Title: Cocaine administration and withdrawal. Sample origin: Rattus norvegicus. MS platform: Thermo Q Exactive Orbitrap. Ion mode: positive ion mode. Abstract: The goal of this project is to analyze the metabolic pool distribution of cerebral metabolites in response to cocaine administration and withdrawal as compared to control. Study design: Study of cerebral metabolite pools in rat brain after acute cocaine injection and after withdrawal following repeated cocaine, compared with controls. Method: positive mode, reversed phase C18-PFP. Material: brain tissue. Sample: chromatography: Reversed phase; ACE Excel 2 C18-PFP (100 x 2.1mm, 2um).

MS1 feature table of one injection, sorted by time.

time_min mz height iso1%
5.38 542.4 1.2e5 41
5.38 564.2 5.5e4 -
5.38 637.4 4.6e4 -
5.38 444.2 4.2e4 -
5.38 236.3 1.2e5 -
5.38 522.2 8.8e4 -
5.38 254.2 8.8e4 -
5.38 255.0 7.9e4 -
5.38 289.1 6.4e4 -
5.38 464.3 5.9e4 -
5.38 523.2 5.3e4 -
5.38 253.1 5.0e4 -
5.38 517.3 4.8e4 -
5.38 501.3 4.4e4 -
5.38 471.5 4.2e4 -
5.38 470.4 4.1e4 -
5.38 532.4 3.7e4 -
5.38 537.4 2.9e4 -
5.38 238.2 2.9e4 -
5.38 549.1 2.8e4 -
5.39 533.5 1.2e5 -
5.39 244.2 9.2e4 -
5.39 535.2 9.0e4 57
5.39 237.1 8.6e4 -
5.39 497.3 8.4e4 -
5.39 245.2 7.4e4 -
5.39 550.1 4.3e4 -
5.39 460.4 4.0e4 -
5.39 246.1 3.9e4 -
5.39 228.3 3.8e4 -
5.39 548.3 3.6e4 -
5.39 439.5 3.1e4 -
5.39 495.2 3.0e4 -
5.39 496.6 3.0e4 -
5.39 478.3 2.7e4 -
5.40 534.1 5.2e4 -
5.40 476.4 4.3e4 -
5.40 518.4 4.0e4 -
5.41 300.2 5.7e4 -
5.41 227.2 2.8e4 -
5.42 373.4 3.3e4 -
5.42 728.5 3.0e4 -
5.43 302.1 3.6e4 -
5.43 474.3 2.6e4 -
5.43 318.2 8.6e4 -
5.43 638.2 5.2e4 -
5.43 196.0 4.3e4 -
5.43 187.1 3.3e4 -
5.43 684.5 3.0e4 -
5.43 689.5 2.8e4 -
5.43 274.8 2.7e4 -
5.43 220.1 2.5e4 -
5.43 475.5 2.5e4 -
5.44 640.3 7.5e4 48
5.44 714.3 6.6e4 38
5.44 191.2 5.7e4 -
5.44 718.5 4.9e4 34
5.44 301.1 4.9e4 -
5.44 674.6 4.1e4 53
5.44 171.2 3.2e4 -
5.44 610.3 3.2e4 -
5.44 380.3 3.2e4 -
5.44 163.1 2.9e4 -
5.44 119.1 2.8e4 -
5.44 762.5 2.6e4 -
5.44 771.5 2.5e4 -
5.45 591.4 7.5e4 38
5.45 722.5 6.6e4 62
5.45 185.3 6.1e4 -
5.45 678.5 6.1e4 -
5.45 679.5 6.0e4 -
5.45 114.2 5.7e4 -
5.45 635.5 5.4e4 -
5.45 672.6 4.8e4 62
5.45 766.5 4.7e4 -
5.45 586.4 4.7e4 49
5.45 767.6 4.3e4 -
5.45 596.5 3.9e4 44
5.45 313.2 3.6e4 -
5.45 323.3 3.5e4 -
5.45 195.1 3.4e4 -
5.45 630.5 2.9e4 -
5.45 152.2 2.8e4 -
5.45 367.4 2.6e4 -
5.45 546.4 9.2e4 56
5.45 590.4 9.0e4 -
5.45 544.5 8.5e4 47
5.45 634.4 7.9e4 -
5.45 551.5 7.4e4 -
5.45 415.4 6.0e4 44
5.45 459.4 5.9e4 -
5.45 871.9 5.6e4 -
5.45 542.3 5.6e4 -
5.45 639.4 5.4e4 -
5.45 200.3 5.1e4 -
5.45 552.6 5.1e4 -
5.45 595.5 5.0e4 -
5.45 498.4 4.7e4 47
5.45 257.0 4.7e4 -
5.45 683.5 4.0e4 -
